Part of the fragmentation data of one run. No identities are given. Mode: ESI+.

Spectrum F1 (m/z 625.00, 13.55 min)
100.0761 <60%>
117.0916 <39%>
175.1330 <35%>
195.1148 <65%>
201.0468 <88%>
227.2011 <57%>
279.0941 <100%>
327.2533 <35%>
527.3588 <30%>
589.4284 <26%>

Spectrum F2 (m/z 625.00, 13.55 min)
100.0761 <64%>
117.0913 <36%>
175.1335 <39%>
195.1153 <83%>
201.0469 <100%>
227.2011 <78%>
279.0942 <98%>
327.2541 <38%>
380.3893 <31%>
527.3599 <31%>

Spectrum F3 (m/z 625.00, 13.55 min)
100.0762 <60%>
117.0915 <37%>
175.1331 <37%>
195.1152 <77%>
201.0470 <86%>
227.2014 <100%>
279.0941 <89%>
298.3109 <53%>
327.2531 <32%>
380.3894 <53%>

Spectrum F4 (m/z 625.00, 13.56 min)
100.0764 <49%>
117.0919 <32%>
175.1334 <28%>
195.1149 <56%>
201.0468 <67%>
227.2012 <100%>
233.1754 <20%>
279.0938 <73%>
298.3108 <63%>
380.3894 <69%>

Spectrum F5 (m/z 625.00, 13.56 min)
100.0762 <44%>
117.0912 <25%>
175.1334 <23%>
195.1159 <37%>
201.0469 <61%>
227.2012 <100%>
279.0942 <60%>
298.3112 <67%>
380.3897 <69%>
381.3942 <18%>

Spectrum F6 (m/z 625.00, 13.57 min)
100.0762 <40%>
117.0910 <23%>
175.1335 <22%>
195.1161 <21%>
201.0470 <63%>
227.2012 <100%>
279.0941 <63%>
298.3107 <72%>
380.3897 <74%>
381.3925 <17%>

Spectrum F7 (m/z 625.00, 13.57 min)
100.0761 <47%>
117.0916 <27%>
175.1333 <27%>
201.0472 <70%>
227.2012 <100%>
233.1757 <20%>
279.0945 <80%>
298.3112 <82%>
380.3896 <80%>
554.5153 <18%>

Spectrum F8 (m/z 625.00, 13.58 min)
100.0759 <57%>
117.0913 <35%>
175.1339 <38%>
201.0471 <100%>
227.2010 <92%>
233.1759 <27%>
279.0937 <94%>
298.3114 <69%>
380.3895 <72%>
554.5150 <24%>

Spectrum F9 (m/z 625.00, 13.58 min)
100.0761 <48%>
117.0908 <27%>
175.1339 <29%>
201.0468 <100%>
227.2010 <47%>
233.1757 <22%>
279.0940 <96%>
298.3105 <36%>
380.3883 <37%>
553.3911 <21%>

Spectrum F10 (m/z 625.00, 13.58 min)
100.0760 <53%>
117.0914 <30%>
175.1329 <31%>
201.0470 <97%>
227.2015 <27%>
233.1757 <24%>
279.0938 <100%>
313.1827 <31%>
380.3900 <19%>
553.3914 <49%>

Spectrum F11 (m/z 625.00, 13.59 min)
100.0760 <53%>
105.0012 <37%>
117.0913 <33%>
175.1333 <28%>
201.0469 <97%>
279.0938 <100%>
313.1819 <53%>
531.4034 <24%>
553.3911 <89%>
554.3943 <26%>

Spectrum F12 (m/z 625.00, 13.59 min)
100.0759 <45%>
105.0012 <38%>
117.0914 <22%>
175.1334 <23%>
201.0469 <81%>
279.0941 <73%>
313.1818 <60%>
531.4067 <25%>
553.3904 <100%>
554.3945 <33%>

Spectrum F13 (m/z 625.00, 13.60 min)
100.0762 <38%>
105.0007 <40%>
117.0916 <18%>
175.1338 <19%>
201.0468 <56%>
279.0938 <56%>
313.1810 <59%>
531.4069 <24%>
553.3898 <100%>
554.3936 <31%>

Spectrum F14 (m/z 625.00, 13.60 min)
100.0760 <31%>
105.0009 <35%>
117.0911 <15%>
201.0466 <48%>
227.2015 <14%>
279.0936 <51%>
313.1816 <56%>
531.4059 <24%>
553.3901 <100%>
554.3930 <27%>

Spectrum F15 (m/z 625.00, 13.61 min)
100.0762 <40%>
105.0008 <34%>
175.1341 <18%>
201.0468 <57%>
227.2016 <24%>
279.0938 <59%>
313.1814 <58%>
531.4066 <24%>
553.3899 <100%>
554.3941 <30%>

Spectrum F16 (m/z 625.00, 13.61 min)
100.0763 <53%>
105.0012 <37%>
117.0914 <24%>
201.0469 <82%>
227.2011 <36%>
279.0941 <79%>
313.1818 <55%>
531.4057 <26%>
553.3901 <100%>
554.3945 <32%>

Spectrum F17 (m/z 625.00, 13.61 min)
100.0760 <57%>
105.0008 <22%>
117.0918 <23%>
175.1337 <25%>
201.0469 <89%>
227.2014 <40%>
279.0940 <100%>
313.1823 <38%>
443.3357 <21%>
553.3915 <66%>

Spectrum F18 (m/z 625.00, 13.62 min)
100.0760 <65%>
117.0910 <25%>
133.0861 <17%>
175.1328 <21%>
201.0468 <94%>
227.2013 <30%>
279.0938 <100%>
313.1810 <18%>
443.3355 <21%>
553.3900 <33%>

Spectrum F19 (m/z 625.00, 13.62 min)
100.0759 <55%>
117.0921 <24%>
133.0871 <17%>
175.1338 <25%>
201.0468 <97%>
227.2014 <23%>
279.0939 <100%>
443.3368 <21%>
457.3535 <16%>
569.3857 <19%>

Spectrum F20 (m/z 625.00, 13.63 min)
100.0759 <60%>
117.0915 <21%>
133.0868 <18%>
175.1329 <21%>
201.0464 <98%>
279.0944 <100%>
280.0974 <16%>
443.3362 <21%>
457.3528 <19%>
569.3856 <33%>

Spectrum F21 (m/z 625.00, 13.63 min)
100.0760 <58%>
117.0914 <21%>
133.0868 <20%>
175.1339 <23%>
201.0468 <87%>
233.1749 <16%>
279.0942 <100%>
443.3350 <23%>
457.3504 <19%>
569.3866 <45%>

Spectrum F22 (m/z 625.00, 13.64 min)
100.0761 <57%>
117.0914 <25%>
133.0868 <19%>
175.1344 <23%>
201.0466 <100%>
233.1762 <17%>
279.0941 <98%>
332.2409 <18%>
443.3346 <21%>
569.3848 <47%>

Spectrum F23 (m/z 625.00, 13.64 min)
100.0762 <58%>
117.0904 <20%>
133.0861 <18%>
175.1336 <18%>
201.0468 <100%>
279.0938 <99%>
332.2412 <21%>
443.3361 <21%>
457.3524 <18%>
569.3857 <43%>

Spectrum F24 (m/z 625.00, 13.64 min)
100.0759 <66%>
117.0919 <25%>
133.0869 <23%>
175.1330 <22%>
201.0468 <100%>
279.0938 <99%>
280.0978 <18%>
332.2407 <22%>
443.3362 <23%>
569.3858 <31%>

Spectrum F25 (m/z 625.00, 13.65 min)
100.0762 <58%>
117.0907 <20%>
133.0863 <19%>
175.1337 <21%>
201.0468 <100%>
279.0941 <100%>
332.2419 <20%>
443.3352 <20%>
457.3523 <21%>
569.3856 <16%>

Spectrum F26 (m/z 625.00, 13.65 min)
100.0760 <56%>
117.0909 <20%>
133.0861 <18%>
175.1335 <20%>
201.0465 <92%>
233.1756 <15%>
279.0939 <100%>
280.0979 <20%>
443.3348 <21%>
457.3498 <18%>

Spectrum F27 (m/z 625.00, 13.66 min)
100.0760 <55%>
117.0913 <20%>
133.0871 <19%>
175.1330 <16%>
201.0467 <91%>
233.1749 <15%>
279.0937 <100%>
280.0965 <16%>
443.3341 <20%>
457.3499 <15%>

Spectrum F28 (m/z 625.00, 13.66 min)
100.0759 <55%>
117.0918 <20%>
124.0878 <15%>
133.0863 <19%>
175.1335 <19%>
201.0469 <94%>
279.0942 <100%>
280.0977 <16%>
443.3348 <24%>
457.3508 <16%>

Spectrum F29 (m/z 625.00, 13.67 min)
100.0763 <55%>
117.0913 <21%>
124.0869 <15%>
133.0867 <16%>
175.1333 <18%>
201.0466 <90%>
279.0938 <100%>
280.0973 <14%>
443.3358 <22%>
457.3507 <16%>

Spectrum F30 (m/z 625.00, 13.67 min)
100.0763 <58%>
117.0920 <22%>
133.0865 <17%>
175.1327 <18%>
201.0464 <96%>
233.1760 <17%>
279.0941 <100%>
355.0720 <21%>
443.3357 <25%>
457.3514 <19%>

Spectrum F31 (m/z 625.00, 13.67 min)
100.0761 <65%>
117.0910 <21%>
133.0867 <19%>
175.1332 <21%>
201.0463 <100%>
279.0938 <98%>
281.0522 <21%>
355.0701 <26%>
443.3337 <26%>
457.3493 <18%>

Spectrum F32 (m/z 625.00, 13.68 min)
100.0758 <63%>
117.0909 <22%>
175.1339 <20%>
201.0468 <100%>
279.0939 <92%>
281.0515 <30%>
355.0697 <37%>
371.1021 <34%>
443.3345 <28%>
457.3490 <19%>

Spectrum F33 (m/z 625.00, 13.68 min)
100.0762 <59%>
117.0910 <22%>
201.0469 <100%>
279.0938 <100%>
281.0522 <51%>
355.0714 <54%>
371.1017 <56%>
429.0883 <23%>
443.3343 <26%>
445.1201 <21%>

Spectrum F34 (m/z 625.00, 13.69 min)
100.0763 <49%>
201.0465 <85%>
279.0940 <100%>
281.0517 <62%>
341.0181 <22%>
355.0695 <63%>
371.1017 <72%>
429.0891 <30%>
443.3348 <25%>
445.1205 <28%>

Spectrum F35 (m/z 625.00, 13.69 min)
100.0760 <60%>
201.0464 <94%>
279.0941 <100%>
281.0510 <87%>
341.0179 <30%>
355.0696 <85%>
371.1007 <97%>
372.1025 <30%>
429.0882 <45%>
445.1202 <41%>

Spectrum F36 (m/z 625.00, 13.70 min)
100.0760 <55%>
201.0469 <91%>
279.0938 <93%>
281.0523 <89%>
341.0183 <38%>
355.0701 <92%>
371.1012 <100%>
372.1019 <30%>
429.0883 <46%>
445.1196 <43%>

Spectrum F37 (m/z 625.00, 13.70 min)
100.0758 <46%>
201.0464 <87%>
279.0939 <85%>
281.0515 <83%>
341.0188 <36%>
355.0703 <83%>
371.1014 <100%>
372.1027 <29%>
429.0898 <48%>
445.1202 <38%>

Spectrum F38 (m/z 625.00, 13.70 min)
100.0760 <48%>
201.0470 <89%>
279.0941 <93%>
281.0517 <84%>
341.0189 <36%>
355.0703 <92%>
371.1012 <100%>
372.1028 <32%>
429.0886 <49%>
445.1201 <42%>

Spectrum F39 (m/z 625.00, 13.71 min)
100.0759 <64%>
201.0466 <94%>
279.0938 <97%>
281.0513 <87%>
355.0705 <91%>
371.1011 <100%>
372.1025 <32%>
429.0888 <45%>
445.1203 <42%>
581.4393 <32%>

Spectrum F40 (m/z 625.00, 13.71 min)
100.0760 <58%>
201.0464 <100%>
279.0939 <98%>
281.0515 <62%>
355.0701 <56%>
371.1015 <67%>
427.3411 <27%>
429.0885 <32%>
445.1204 <26%>
581.4388 <35%>

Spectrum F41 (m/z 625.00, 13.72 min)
100.0759 <53%>
117.0914 <24%>
201.0468 <89%>
279.0936 <100%>
281.0514 <38%>
355.0694 <37%>
371.1015 <44%>
427.3398 <26%>
443.3346 <24%>
581.4399 <38%>

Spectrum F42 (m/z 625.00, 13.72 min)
100.0759 <63%>
117.0911 <31%>
175.1338 <27%>
201.0466 <100%>
279.0937 <100%>
355.0699 <31%>
371.1016 <27%>
427.3398 <29%>
443.3336 <30%>
581.4396 <40%>

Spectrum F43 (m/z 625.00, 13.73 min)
100.0760 <63%>
117.0915 <27%>
124.0886 <17%>
133.0866 <17%>
175.1333 <23%>
201.0467 <98%>
279.0939 <100%>
427.3391 <27%>
443.3333 <26%>
581.4406 <33%>

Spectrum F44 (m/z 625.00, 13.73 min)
100.0762 <50%>
117.0914 <24%>
175.1329 <22%>
201.0465 <88%>
233.1751 <17%>
279.0939 <100%>
427.3390 <24%>
443.3335 <27%>
457.3517 <17%>
581.4393 <19%>

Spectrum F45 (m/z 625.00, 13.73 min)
100.0758 <59%>
117.0907 <25%>
124.0874 <19%>
175.1323 <24%>
186.1244 <18%>
201.0467 <100%>
233.1754 <19%>
279.0932 <100%>
427.3401 <22%>
443.3335 <31%>

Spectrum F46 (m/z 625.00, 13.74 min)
100.0758 <54%>
117.0909 <24%>
124.0876 <18%>
175.1326 <20%>
201.0467 <100%>
233.1752 <19%>
279.0938 <93%>
427.3398 <19%>
443.3340 <24%>
591.3645 <19%>

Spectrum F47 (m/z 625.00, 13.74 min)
100.0761 <49%>
117.0914 <27%>
175.1321 <19%>
201.0466 <100%>
233.1756 <18%>
279.0939 <91%>
443.3329 <25%>
457.3515 <16%>
497.4193 <18%>
611.4225 <18%>

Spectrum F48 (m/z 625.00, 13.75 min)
100.0760 <55%>
117.0914 <23%>
124.0875 <20%>
175.1331 <23%>
201.0469 <93%>
233.1752 <16%>
279.0938 <100%>
443.3346 <23%>
497.4183 <21%>
611.4228 <21%>

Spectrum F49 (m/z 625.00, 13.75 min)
100.0762 <59%>
117.0913 <22%>
175.1328 <23%>
201.0467 <100%>
233.1754 <19%>
279.0941 <99%>
443.3335 <25%>
457.3507 <20%>
497.4182 <31%>
611.4226 <23%>

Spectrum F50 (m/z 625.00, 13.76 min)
100.0759 <62%>
117.0910 <26%>
124.0874 <20%>
175.1327 <22%>
201.0467 <97%>
279.0937 <100%>
443.3349 <26%>
457.3481 <19%>
497.4179 <33%>
611.4233 <30%>

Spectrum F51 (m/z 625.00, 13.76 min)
100.0760 <52%>
117.0911 <22%>
124.0879 <17%>
175.1329 <21%>
201.0468 <100%>
279.0939 <100%>
443.3346 <25%>
497.4181 <33%>
611.4243 <24%>
611.9263 <16%>

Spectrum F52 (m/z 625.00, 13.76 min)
100.0763 <55%>
117.0917 <25%>
124.0876 <18%>
133.0870 <16%>
175.1340 <24%>
201.0466 <98%>
279.0939 <100%>
443.3341 <26%>
497.4181 <32%>
611.4231 <23%>

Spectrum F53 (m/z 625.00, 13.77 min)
100.0762 <49%>
117.0910 <23%>
124.0873 <18%>
175.1333 <20%>
201.0470 <100%>
279.0936 <95%>
280.0984 <16%>
443.3340 <23%>
497.4185 <38%>
611.4210 <23%>

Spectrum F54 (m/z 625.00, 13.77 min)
100.0762 <51%>
117.0914 <20%>
124.0876 <18%>
175.1335 <22%>
201.0467 <100%>
233.1754 <17%>
279.0938 <95%>
443.3341 <27%>
497.4185 <39%>
611.4202 <24%>

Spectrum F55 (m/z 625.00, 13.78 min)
100.0760 <49%>
117.0906 <19%>
124.0873 <19%>
175.1341 <18%>
201.0466 <90%>
279.0943 <100%>
443.3343 <26%>
471.3672 <18%>
497.4192 <37%>
611.4221 <21%>

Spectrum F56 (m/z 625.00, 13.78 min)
100.0761 <52%>
117.0919 <21%>
124.0876 <18%>
175.1344 <22%>
201.0468 <100%>
279.0941 <94%>
443.3350 <24%>
471.3671 <19%>
497.4192 <36%>
611.4258 <24%>

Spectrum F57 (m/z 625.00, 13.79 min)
100.0757 <48%>
117.0908 <15%>
124.0871 <17%>
175.1335 <17%>
201.0466 <92%>
279.0939 <100%>
443.3343 <28%>
471.3664 <21%>
497.4183 <33%>
611.4223 <20%>

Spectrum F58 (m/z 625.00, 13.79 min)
100.0762 <50%>
117.0915 <17%>
124.0880 <18%>
201.0468 <94%>
279.0938 <100%>
280.0976 <17%>
443.3340 <24%>
471.3664 <21%>
497.4187 <27%>
611.4236 <19%>

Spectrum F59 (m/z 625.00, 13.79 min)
100.0761 <50%>
117.0910 <17%>
124.0877 <19%>
201.0468 <94%>
279.0941 <100%>
443.3344 <24%>
471.3666 <25%>
487.3609 <18%>
497.4183 <21%>
611.4236 <22%>

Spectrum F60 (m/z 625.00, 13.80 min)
100.0763 <60%>
117.0916 <17%>
124.0870 <20%>
201.0468 <100%>
279.0936 <100%>
429.3194 <17%>
443.3351 <32%>
471.3676 <27%>
487.3598 <18%>
611.4210 <18%>

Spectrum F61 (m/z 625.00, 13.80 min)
100.0758 <52%>
117.0906 <16%>
124.0869 <18%>
175.1337 <17%>
201.0462 <100%>
210.1499 <17%>
279.0931 <92%>
443.3355 <28%>
471.3649 <23%>
487.3599 <19%>

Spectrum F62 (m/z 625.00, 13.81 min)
100.0764 <53%>
124.0872 <18%>
175.1334 <15%>
201.0470 <99%>
210.1499 <27%>
279.0937 <100%>
443.3344 <26%>
471.3661 <23%>
487.3605 <18%>
502.4241 <19%>

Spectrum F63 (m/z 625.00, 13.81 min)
100.0761 <48%>
124.0878 <18%>
201.0467 <90%>
210.1494 <33%>
279.0938 <100%>
280.0984 <18%>
443.3337 <26%>
471.3664 <24%>
487.3608 <16%>
502.4243 <27%>

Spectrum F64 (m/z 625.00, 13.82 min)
100.0763 <56%>
124.0874 <21%>
201.0466 <92%>
210.1493 <58%>
279.0937 <100%>
443.3343 <32%>
457.3517 <18%>
471.3651 <26%>
487.3597 <17%>
502.4237 <40%>

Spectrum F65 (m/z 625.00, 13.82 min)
100.0762 <53%>
117.0907 <16%>
124.0869 <20%>
201.0467 <99%>
210.1492 <57%>
279.0937 <100%>
443.3348 <27%>
457.3493 <17%>
471.3669 <21%>
502.4233 <42%>

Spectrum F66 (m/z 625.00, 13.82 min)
100.0763 <60%>
124.0872 <20%>
201.0469 <97%>
210.1492 <66%>
279.0939 <100%>
443.3356 <29%>
471.3670 <20%>
480.4424 <16%>
487.3613 <20%>
502.4233 <53%>

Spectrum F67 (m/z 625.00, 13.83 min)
100.0762 <56%>
124.0874 <19%>
201.0464 <100%>
210.1487 <49%>
279.0938 <92%>
280.0969 <16%>
368.3898 <16%>
443.3337 <27%>
487.3609 <20%>
502.4228 <37%>

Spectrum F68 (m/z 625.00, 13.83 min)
100.0763 <57%>
124.0873 <20%>
201.0466 <94%>
210.1495 <38%>
279.0940 <100%>
312.3261 <23%>
368.3895 <25%>
394.4041 <25%>
443.3347 <29%>
502.4235 <27%>

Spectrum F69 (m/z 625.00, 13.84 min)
100.0759 <52%>
124.0872 <20%>
201.0466 <90%>
210.1494 <20%>
279.0943 <100%>
312.3269 <43%>
368.3894 <40%>
394.4049 <51%>
443.3344 <25%>
487.3605 <17%>

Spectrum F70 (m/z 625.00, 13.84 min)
100.0760 <46%>
124.0876 <17%>
201.0463 <100%>
279.0937 <98%>
312.3259 <62%>
368.3888 <40%>
394.4046 <73%>
395.4085 <18%>
443.3338 <27%>
487.3633 <17%>

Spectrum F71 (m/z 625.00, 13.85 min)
100.0759 <50%>
124.0879 <21%>
201.0467 <84%>
279.0936 <89%>
312.3260 <79%>
368.3885 <47%>
394.4050 <100%>
395.4077 <20%>
443.3339 <27%>
487.3597 <15%>

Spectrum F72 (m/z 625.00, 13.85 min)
100.0754 <40%>
124.0873 <18%>
201.0468 <85%>
279.0939 <90%>
280.0980 <16%>
312.3269 <85%>
368.3895 <43%>
394.4051 <100%>
395.4084 <25%>
443.3346 <23%>

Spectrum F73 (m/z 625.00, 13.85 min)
100.0762 <44%>
124.0871 <18%>
201.0469 <79%>
279.0944 <80%>
312.3266 <80%>
368.3892 <36%>
394.4053 <100%>
395.4076 <25%>
443.3351 <24%>
487.3616 <16%>

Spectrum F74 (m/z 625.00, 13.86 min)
100.0763 <46%>
124.0869 <17%>
201.0461 <100%>
279.0933 <99%>
280.0971 <17%>
312.3259 <74%>
368.3885 <23%>
394.4046 <93%>
395.4077 <21%>
443.3337 <25%>

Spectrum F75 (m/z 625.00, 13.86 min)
100.0762 <54%>
124.0873 <24%>
201.0468 <100%>
279.0936 <100%>
312.3257 <64%>
368.3897 <19%>
394.4037 <79%>
443.3346 <31%>
487.3615 <23%>
617.3326 <19%>

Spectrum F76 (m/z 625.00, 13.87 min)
100.0762 <41%>
124.0878 <19%>
201.0466 <91%>
279.0936 <100%>
280.0976 <18%>
312.3260 <28%>
394.4043 <38%>
443.3346 <24%>
457.3520 <18%>
487.3634 <14%>

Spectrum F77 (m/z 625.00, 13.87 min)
100.0757 <49%>
124.0872 <19%>
201.0466 <100%>
279.0934 <94%>
280.0985 <19%>
312.3270 <18%>
394.4053 <22%>
443.3344 <29%>
487.3626 <20%>
515.3882 <15%>

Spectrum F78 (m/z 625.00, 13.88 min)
100.0764 <44%>
124.0869 <19%>
133.0868 <13%>
201.0462 <100%>
279.0936 <95%>
280.0970 <15%>
399.3073 <13%>
443.3349 <29%>
457.3509 <15%>
487.3601 <16%>

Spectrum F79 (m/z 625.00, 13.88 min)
100.0762 <49%>
117.0917 <13%>
124.0872 <23%>
201.0468 <94%>
279.0935 <100%>
280.0966 <14%>
443.3342 <29%>
457.3504 <16%>
487.3601 <18%>
515.3926 <14%>

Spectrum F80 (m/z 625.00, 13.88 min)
100.0759 <53%>
124.0874 <24%>
201.0463 <100%>
279.0938 <94%>
280.0966 <14%>
399.3105 <15%>
443.3344 <33%>
457.3508 <17%>
487.3614 <20%>
623.3870 <20%>

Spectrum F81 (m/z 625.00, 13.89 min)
100.0759 <48%>
117.0909 <16%>
124.0874 <18%>
201.0467 <92%>
279.0931 <100%>
280.0977 <21%>
443.3335 <27%>
457.3509 <17%>
487.3614 <19%>
623.3860 <26%>

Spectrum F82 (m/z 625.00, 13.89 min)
100.0762 <48%>
124.0874 <22%>
201.0471 <98%>
279.0937 <100%>
280.0981 <17%>
443.3353 <32%>
457.3490 <15%>
487.3615 <18%>
567.3246 <15%>
623.3872 <30%>

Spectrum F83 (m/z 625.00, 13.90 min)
100.0760 <53%>
124.0868 <23%>
175.1346 <15%>
201.0468 <95%>
279.0939 <100%>
443.3347 <33%>
457.3520 <19%>
487.3593 <19%>
567.3243 <18%>
623.3879 <35%>

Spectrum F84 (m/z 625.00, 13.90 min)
100.0759 <39%>
117.0915 <14%>
124.0872 <21%>
201.0464 <88%>
279.0935 <100%>
280.0979 <18%>
443.3336 <28%>
457.3480 <14%>
487.3596 <17%>
623.3863 <33%>

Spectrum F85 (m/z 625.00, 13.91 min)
100.0757 <47%>
117.0916 <17%>
124.0864 <19%>
201.0466 <100%>
279.0936 <100%>
280.0973 <18%>
443.3335 <31%>
457.3503 <15%>
487.3599 <18%>
623.3860 <28%>

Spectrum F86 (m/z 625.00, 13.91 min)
100.0755 <46%>
117.0917 <19%>
124.0870 <21%>
201.0468 <100%>
279.0935 <98%>
280.0983 <16%>
443.3347 <28%>
487.3616 <19%>
551.3666 <17%>
623.3859 <18%>

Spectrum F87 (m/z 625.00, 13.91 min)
100.0759 <51%>
124.0871 <21%>
201.0463 <100%>
279.0938 <100%>
280.0982 <16%>
443.3345 <35%>
457.3511 <15%>
487.3592 <21%>
551.3668 <18%>
551.7052 <16%>

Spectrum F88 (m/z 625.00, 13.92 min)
100.0763 <43%>
124.0873 <22%>
201.0466 <96%>
279.0931 <100%>
280.0959 <15%>
399.3102 <15%>
443.3340 <29%>
457.3502 <16%>
487.3591 <17%>
551.3682 <22%>

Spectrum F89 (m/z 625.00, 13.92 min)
100.0757 <46%>
124.0872 <23%>
201.0465 <100%>
279.0933 <91%>
399.3091 <17%>
443.3343 <32%>
457.3486 <16%>
487.3589 <20%>
551.3663 <21%>
551.7039 <17%>

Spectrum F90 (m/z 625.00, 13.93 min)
100.0762 <48%>
117.0911 <18%>
124.0874 <24%>
201.0469 <100%>
279.0931 <96%>
443.3347 <28%>
457.3503 <19%>
487.3617 <19%>
551.3674 <25%>
551.6989 <18%>

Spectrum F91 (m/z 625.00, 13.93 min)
100.0759 <46%>
124.0873 <26%>
201.0467 <93%>
279.0938 <100%>
280.0958 <17%>
443.3344 <28%>
457.3515 <18%>
487.3610 <19%>
551.3688 <18%>
551.7028 <19%>

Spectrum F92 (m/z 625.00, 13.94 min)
100.0764 <50%>
124.0874 <24%>
175.1335 <17%>
201.0465 <94%>
279.0934 <100%>
443.3340 <33%>
457.3511 <19%>
487.3614 <18%>
551.3674 <22%>
551.7029 <21%>

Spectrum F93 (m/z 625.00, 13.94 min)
100.0763 <51%>
124.0873 <22%>
175.1342 <17%>
201.0468 <100%>
279.0933 <95%>
443.3338 <31%>
457.3504 <17%>
487.3600 <18%>
551.3649 <23%>
551.7039 <25%>

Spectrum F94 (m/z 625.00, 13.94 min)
100.0760 <45%>
117.0921 <18%>
124.0881 <23%>
201.0468 <100%>
279.0936 <92%>
280.0985 <16%>
443.3350 <25%>
487.3622 <17%>
551.3675 <23%>
551.7012 <21%>

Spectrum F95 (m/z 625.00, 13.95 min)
100.0757 <42%>
117.0911 <16%>
124.0878 <23%>
201.0464 <90%>
279.0933 <100%>
280.0973 <17%>
443.3343 <27%>
487.3593 <16%>
551.3669 <26%>
551.7015 <21%>

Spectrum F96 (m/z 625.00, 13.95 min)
100.0762 <42%>
117.0916 <15%>
124.0874 <23%>
201.0466 <100%>
279.0935 <84%>
443.3336 <27%>
457.3492 <17%>
487.3592 <15%>
551.3677 <21%>
551.7016 <21%>

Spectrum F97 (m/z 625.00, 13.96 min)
100.0760 <41%>
124.0867 <20%>
201.0467 <92%>
279.0937 <100%>
280.0985 <15%>
443.3342 <26%>
457.3503 <15%>
487.3604 <20%>
551.3661 <24%>
551.7021 <24%>

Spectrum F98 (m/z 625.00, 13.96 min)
100.0759 <43%>
124.0875 <24%>
201.0464 <87%>
279.0937 <100%>
280.0978 <17%>
443.3335 <27%>
457.3515 <16%>
487.3608 <19%>
551.3680 <29%>
551.7041 <25%>

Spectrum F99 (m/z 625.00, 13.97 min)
100.0756 <43%>
124.0871 <29%>
201.0464 <100%>
279.0939 <98%>
280.0978 <17%>
443.3347 <28%>
457.3499 <19%>
487.3590 <19%>
551.3654 <29%>
551.7010 <22%>

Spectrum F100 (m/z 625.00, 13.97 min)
100.0760 <42%>
124.0876 <22%>
201.0468 <100%>
279.0934 <98%>
280.0977 <15%>
443.3350 <29%>
457.3495 <16%>
487.3609 <16%>
551.3670 <32%>
551.7022 <23%>

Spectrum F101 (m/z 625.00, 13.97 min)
100.0762 <42%>
124.0869 <24%>
175.1343 <15%>
201.0467 <97%>
279.0939 <100%>
443.3354 <30%>
457.3500 <20%>
487.3606 <19%>
551.3679 <28%>
551.7011 <21%>

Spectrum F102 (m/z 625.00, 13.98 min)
100.0763 <48%>
117.0921 <19%>
124.0871 <27%>
201.0470 <92%>
279.0936 <100%>
443.3341 <34%>
457.3510 <21%>
487.3625 <20%>
551.3688 <34%>
551.7038 <32%>

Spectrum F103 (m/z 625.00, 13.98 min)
100.0760 <40%>
117.0914 <15%>
124.0869 <22%>
201.0467 <100%>
279.0934 <93%>
443.3349 <30%>
457.3492 <17%>
487.3607 <20%>
551.3687 <35%>
551.7044 <26%>

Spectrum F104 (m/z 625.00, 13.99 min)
100.0759 <45%>
124.0870 <26%>
201.0465 <100%>
279.0934 <94%>
280.0966 <17%>
443.3339 <30%>
457.3510 <19%>
487.3611 <22%>
551.3660 <28%>
551.7004 <28%>

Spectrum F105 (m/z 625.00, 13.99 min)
100.0760 <42%>
124.0873 <21%>
201.0463 <100%>
279.0931 <99%>
443.3346 <27%>
457.3497 <18%>
487.3609 <17%>
551.3658 <29%>
551.6999 <23%>
555.4603 <17%>

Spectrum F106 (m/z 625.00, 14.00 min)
100.0763 <44%>
124.0872 <24%>
201.0468 <94%>
279.0938 <100%>
443.3349 <31%>
457.3491 <20%>
487.3604 <19%>
551.3671 <27%>
551.7021 <26%>
555.4620 <25%>

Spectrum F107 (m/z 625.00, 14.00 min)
100.0760 <44%>
124.0871 <22%>
201.0467 <100%>
279.0940 <93%>
280.0982 <17%>
443.3348 <27%>
487.3619 <17%>
551.3674 <24%>
551.7036 <25%>
555.4612 <24%>

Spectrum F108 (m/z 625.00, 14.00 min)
100.0760 <39%>
124.0873 <27%>
201.0462 <100%>
279.0938 <96%>
443.3345 <30%>
457.3535 <20%>
487.3602 <19%>
551.3705 <33%>
551.7019 <25%>
555.4597 <28%>

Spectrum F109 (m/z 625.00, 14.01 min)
100.0765 <39%>
124.0872 <26%>
201.0466 <81%>
279.0939 <100%>
443.3342 <28%>
457.3496 <16%>
487.3604 <19%>
551.3671 <24%>
551.7017 <22%>
555.4594 <30%>

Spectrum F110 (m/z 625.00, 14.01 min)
100.0760 <43%>
124.0872 <24%>
201.0466 <100%>
279.0940 <99%>
280.0981 <17%>
443.3343 <30%>
487.3604 <18%>
551.3682 <27%>
551.7031 <26%>
555.4612 <31%>

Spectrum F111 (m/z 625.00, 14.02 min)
100.0761 <43%>
124.0873 <28%>
201.0468 <89%>
279.0939 <100%>
443.3337 <29%>
457.3513 <17%>
487.3602 <17%>
551.3655 <21%>
551.7018 <23%>
555.4609 <33%>

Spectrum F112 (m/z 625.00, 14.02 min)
100.0758 <44%>
124.0878 <27%>
201.0468 <96%>
279.0935 <100%>
280.0977 <17%>
443.3333 <25%>
487.3601 <19%>
551.3677 <22%>
551.7028 <24%>
555.4596 <42%>

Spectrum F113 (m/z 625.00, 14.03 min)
100.0761 <45%>
124.0868 <27%>
201.0466 <91%>
279.0940 <100%>
280.0985 <18%>
443.3360 <31%>
487.3601 <17%>
551.3678 <25%>
551.7030 <23%>
555.4602 <40%>

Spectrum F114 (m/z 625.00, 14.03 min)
100.0762 <47%>
124.0875 <26%>
201.0469 <96%>
279.0941 <100%>
443.3345 <32%>
487.3593 <19%>
531.4880 <20%>
551.3676 <22%>
551.7035 <20%>
555.4606 <45%>

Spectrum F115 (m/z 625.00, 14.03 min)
100.0761 <42%>
124.0864 <28%>
201.0466 <93%>
279.0941 <100%>
443.3340 <28%>
457.3502 <17%>
487.3620 <20%>
531.4864 <26%>
551.3677 <20%>
555.4604 <40%>

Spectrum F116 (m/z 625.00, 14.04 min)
100.0759 <37%>
124.0866 <26%>
201.0470 <93%>
279.0939 <100%>
280.0979 <16%>
443.3341 <23%>
487.3601 <17%>
531.4855 <30%>
551.3676 <17%>
555.4592 <35%>

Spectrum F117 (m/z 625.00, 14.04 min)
100.0759 <35%>
124.0876 <26%>
201.0468 <95%>
279.0938 <100%>
443.3358 <26%>
457.3504 <17%>
487.3616 <17%>
531.4857 <33%>
551.7029 <15%>
555.4606 <39%>

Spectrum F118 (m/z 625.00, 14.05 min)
100.0760 <36%>
124.0869 <29%>
201.0465 <100%>
279.0931 <94%>
280.0958 <17%>
443.3338 <30%>
487.3597 <20%>
531.4857 <37%>
551.3693 <18%>
555.4592 <38%>

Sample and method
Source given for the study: cover crops
Preparation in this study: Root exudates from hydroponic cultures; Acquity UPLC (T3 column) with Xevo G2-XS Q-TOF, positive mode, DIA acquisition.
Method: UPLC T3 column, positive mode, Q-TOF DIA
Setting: hydroponic
Material: root exudate
Study: CoverCrop RootExudates LCMS/MS DIA
